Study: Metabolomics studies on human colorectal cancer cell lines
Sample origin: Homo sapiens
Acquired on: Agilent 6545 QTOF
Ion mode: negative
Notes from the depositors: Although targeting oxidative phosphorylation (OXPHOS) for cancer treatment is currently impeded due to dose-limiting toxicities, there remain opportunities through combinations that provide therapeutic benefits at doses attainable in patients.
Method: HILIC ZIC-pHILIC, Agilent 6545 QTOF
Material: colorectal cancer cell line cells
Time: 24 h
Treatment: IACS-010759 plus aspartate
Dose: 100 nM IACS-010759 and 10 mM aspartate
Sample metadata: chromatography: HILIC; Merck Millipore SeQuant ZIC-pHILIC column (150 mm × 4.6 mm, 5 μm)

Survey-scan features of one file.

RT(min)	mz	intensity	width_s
7.22	257.138	8.6e3	4
7.22	192.066	8.4e3	3
7.22	124.992	8.3e3	3
7.22	200.129	7.5e3	3
7.22	289.148	7.0e3	3
7.22	243.179	6.5e3	4
7.22	243.123	6.4e3	5
7.22	129.070	6.3e3	4
7.22	133.087	6.2e3	3
7.22	189.112	6.1e3	4
7.22	203.110	6.1e3	3
7.22	117.056	6.0e3	3
7.22	231.087	5.8e3	4
7.22	201.077	5.7e3	3
7.22	217.106	5.6e3	4
7.22	229.108	5.6e3	4
7.22	233.103	5.3e3	4
7.22	220.082	5.2e3	3
7.22	157.012	4.7e3	3
7.22	245.102	4.6e3	4
7.22	337.128	4.4e3	3
7.22	1002.320	4.3e3	5
7.22	309.100	4.3e3	4
7.22	275.111	4.2e3	3
7.22	125.004	4.2e3	4
7.22	99.009	4.2e3	4
7.22	323.112	4.1e3	4
7.22	175.097	3.9e3	3
7.22	285.133	3.9e3	3
7.22	319.139	3.8e3	4
7.22	261.131	3.7e3	3
7.22	200.145	3.6e3	3
7.22	317.182	3.5e3	3
7.22	158.082	3.4e3	3
7.22	219.086	3.4e3	3
7.22	99.020	3.3e3	3
7.22	344.207	3.3e3	3
7.22	113.060	3.3e3	9
7.22	243.086	3.3e3	3
7.22	89.024	3.3e3	3
7.22	359.169	3.2e3	4
7.22	217.126	3.2e3	4
7.22	161.081	3.2e3	3
7.22	203.055	3.1e3	3
7.22	174.023	3.0e3	5
7.22	273.132	3.0e3	3
7.22	271.116	2.9e3	3
7.22	169.050	2.9e3	3
7.22	1052.333	2.9e3	6
7.22	127.075	2.8e3	3
7.22	355.139	2.7e3	3
7.22	226.108	2.7e3	3
7.22	96.960	2.7e3	5
7.22	215.055	2.6e3	5
7.22	101.073	2.6e3	3
7.22	159.066	2.5e3	3
7.22	131.033	2.5e3	3
7.22	317.123	2.4e3	4
7.22	201.125	2.4e3	6
7.23	388.198	3.8e3	3
7.23	333.154	3.5e3	4
7.23	229.071	3.2e3	5
7.23	182.011	3.1e3	5
7.23	216.124	2.9e3	4
7.23	182.030	2.6e3	3
7.25	183.066	4.5e3	5
7.30	434.118	2.7e3	5
7.30	644.987	2.5e3	3
7.37	342.028	3.6e3	7
7.39	416.112	5.7e3	14
7.39	189.037	2.6e3	7
7.43	644.987	2.4e3	11
7.43	297.173	2.3e3	8
7.44	342.046	2.4e3	10
7.44	217.083	2.3e3	15
7.45	379.931	2.4e3	19
7.46	418.098	6.6e3	6
7.46	235.025	2.2e3	14
7.47	338.971	2.3e3	29
7.48	247.464	3.9e3	7
7.50	120.053	5.5e3	5
7.50	373.104	2.6e3	9
7.52	434.122	3.5e3	4
7.53	394.998	4.5e3	3
7.53	293.196	2.6e3	31
7.54	436.109	4.3e3	6
7.54	326.051	3.1e3	43
7.55	137.035	3.7e3	20
7.58	344.062	3.4e3	24
7.58	250.979	2.5e3	14
7.63	189.033	3.6e3	17
7.63	433.070	2.4e3	23
7.64	494.995	4.7e3	6
7.65	391.094	3.0e3	51
7.67	326.031	5.5e3	62
7.67	444.995	4.4e3	22
7.67	326.050	2.9e3	9
7.67	280.903	2.7e3	46
7.67	144.061	2.5e3	28
7.69	191.099	3.6e3	20
7.69	434.122	3.2e3	5
7.69	80.965	2.8e3	25
7.69	302.927	2.4e3	123
7.72	498.976	2.5e3	7
7.73	112.015	8.1e3	56
7.73	191.082	7.9e3	22
7.73	112.028	4.2e3	45
7.74	177.022	9.7e3	22
7.74	177.038	4.6e3	20
7.74	471.966	4.0e3	11
7.74	189.036	3.8e3	3
7.75	144.045	4.5e3	28
7.78	188.035	8.1e3	45
7.78	134.006	6.9e3	19
7.82	380.998	2.4e3	20
7.83	416.111	6.0e3	23
7.83	188.051	4.4e3	38
7.85	120.053	5.8e3	20
7.85	198.971	2.7e3	59
7.88	498.978	2.4e3	9
7.89	168.082	4.9e3	19
7.90	616.065	2.5e3	31
7.90	252.998	2.4e3	26
7.90	320.897	2.2e3	14
7.91	168.066	9.4e3	19
7.91	251.031	3.2e3	66
7.93	444.996	4.3e3	3
7.93	283.283	2.9e3	16
7.94	326.051	3.0e3	20
7.96	253.018	4.7e3	60
7.96	207.065	2.2e3	49
7.99	235.025	2.5e3	32
8.01	373.103	3.0e3	19
8.02	283.283	2.8e3	166
8.03	494.993	5.3e3	5
8.03	297.172	2.3e3	33
8.06	189.032	4.1e3	37
8.06	191.017	2.9e3	29
8.07	418.099	6.3e3	4
8.07	433.067	2.5e3	36
8.07	498.976	2.5e3	11
8.10	250.975	2.4e3	7
8.11	436.109	5.1e3	16
8.11	331.000	3.1e3	28
8.12	416.112	5.4e3	8
8.12	444.996	4.5e3	12
8.14	373.103	2.8e3	9
8.15	418.099	7.8e3	7
8.15	339.220	3.5e3	47
8.15	342.047	3.0e3	51
8.15	81.046	2.5e3	71
8.16	154.036	2.4e3	62
8.17	434.123	3.4e3	11
8.18	320.895	2.3e3	23
8.24	394.998	5.8e3	49
8.25	280.903	3.0e3	46
8.25	644.987	2.5e3	9
8.25	498.978	2.4e3	8
8.26	247.460	4.1e3	5
8.31	96.978	2.4e3	62
8.33	494.993	4.9e3	16
8.33	247.450	4.0e3	5
8.35	252.087	5.0e3	26
8.38	444.995	4.6e3	14
8.40	436.109	4.7e3	13
8.40	192.033	4.3e3	33
8.40	208.025	3.1e3	141
8.41	253.018	3.5e3	11
8.42	252.107	2.6e3	21
8.42	242.961	2.4e3	71
8.44	594.989	3.0e3	6
8.44	171.013	2.3e3	80
8.46	471.966	3.8e3	13
8.47	416.112	6.0e3	16
8.47	252.998	2.3e3	11
8.49	120.053	5.5e3	22
8.50	298.913	3.1e3	269
8.51	325.046	2.5e3	80
8.52	311.188	6.5e3	210
8.52	419.079	3.1e3	37
8.53	138.019	3.1e3	123
8.53	251.030	2.8e3	8
8.54	253.016	4.1e3	37
8.54	295.002	3.1e3	34
8.54	343.056	2.5e3	72
8.55	498.977	2.8e3	32
8.56	329.114	3.1e3	188
8.58	353.101	2.4e3	14
8.59	603.987	2.6e3	8
8.60	189.036	4.4e3	28
8.60	297.172	2.6e3	46
8.65	373.104	2.9e3	28
8.67	339.221	2.8e3	8
8.68	344.062	3.7e3	64
8.69	471.966	4.0e3	9
8.69	98.956	2.7e3	195
8.69	379.934	2.4e3	7
8.71	96.978	2.6e3	52
8.72	187.061	9.8e3	30
8.72	281.118	4.6e3	11
